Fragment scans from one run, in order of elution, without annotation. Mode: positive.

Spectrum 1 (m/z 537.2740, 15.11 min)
strong (>30%): 255.146
medium (5-30%): 251.083 517.296 519.301 491.259 195.094 256.162 369.209 535.371 497.147 391.310 285.171 197.012 280.991 227.048 215.051 476.128 425.214

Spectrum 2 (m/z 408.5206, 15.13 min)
strong (>30%): 366.267 350.267 380.285 390.251 364.289 351.310
medium (5-30%): 268.173 226.144 367.260 240.141 381.277 322.238 391.253 308.203 365.311 336.153 294.187 282.197

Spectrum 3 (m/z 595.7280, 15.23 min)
strong (>30%): 313.181
medium (5-30%): 255.127 271.135 314.169
weak (<5%): 256.142 273.116 272.078 213.076

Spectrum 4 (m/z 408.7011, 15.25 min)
strong (>30%): 366.313 350.224 363.277 351.219 367.334 391.237 380.312 390.288 364.211 268.127 195.093 389.221
medium (5-30%): 365.267 226.102 240.139 362.204 357.344 359.312

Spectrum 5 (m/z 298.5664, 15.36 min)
strong (>30%): 139.106 186.178
medium (5-30%): 209.208 281.313 237.926 225.240

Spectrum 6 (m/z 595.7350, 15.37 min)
strong (>30%): 313.175
medium (5-30%): 255.099 314.169 271.111
weak (<5%): 509.164 469.175 256.145 315.122 272.124

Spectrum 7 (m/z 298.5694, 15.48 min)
strong (>30%): 123.178 157.178 254.165
medium (5-30%): 253.955

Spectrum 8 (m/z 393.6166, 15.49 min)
strong (>30%): 268.149 269.170
medium (5-30%): 267.139 335.233 251.154 199.101 211.139 309.173 270.148 283.291 249.162 375.241
weak (<5%): 225.124 253.140 291.200 265.194 213.144 297.249

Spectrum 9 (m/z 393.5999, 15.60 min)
strong (>30%): 268.127 269.149
medium (5-30%): 267.146 335.367 211.093 375.277 251.070 377.297 199.079 213.075
weak (<5%): 270.197 171.101 323.232 336.189 195.067 252.152 309.148 173.121

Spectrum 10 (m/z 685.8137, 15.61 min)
strong (>30%): 515.347 683.233 668.309 405.233 486.241 665.522 593.428 395.460 349.334 355.244 613.359 430.272 615.181 394.241 542.084 597.272 681.554 670.464

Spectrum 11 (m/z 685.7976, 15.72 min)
strong (>30%): 515.329 431.228 489.265
medium (5-30%): 429.244 683.359 612.308 371.220 457.147 427.121 329.124 613.369 524.992 611.244 430.323 617.494 616.419 387.234 429.934

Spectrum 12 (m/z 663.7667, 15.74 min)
strong (>30%): 607.306 551.278 552.251
medium (5-30%): 608.301 495.235 496.248 489.321 543.344
weak (<5%): 490.362 336.165 497.207 549.294 553.183

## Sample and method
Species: Fungi
Mass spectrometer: amaZon X
Study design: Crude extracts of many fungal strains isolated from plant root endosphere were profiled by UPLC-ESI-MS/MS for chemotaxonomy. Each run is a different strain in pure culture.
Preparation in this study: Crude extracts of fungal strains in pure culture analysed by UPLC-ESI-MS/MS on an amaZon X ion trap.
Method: UPLC-ESI-MS/MS, amaZon X
Material: crude extract of pure fungal culture
Setting: root endosphere isolate
Data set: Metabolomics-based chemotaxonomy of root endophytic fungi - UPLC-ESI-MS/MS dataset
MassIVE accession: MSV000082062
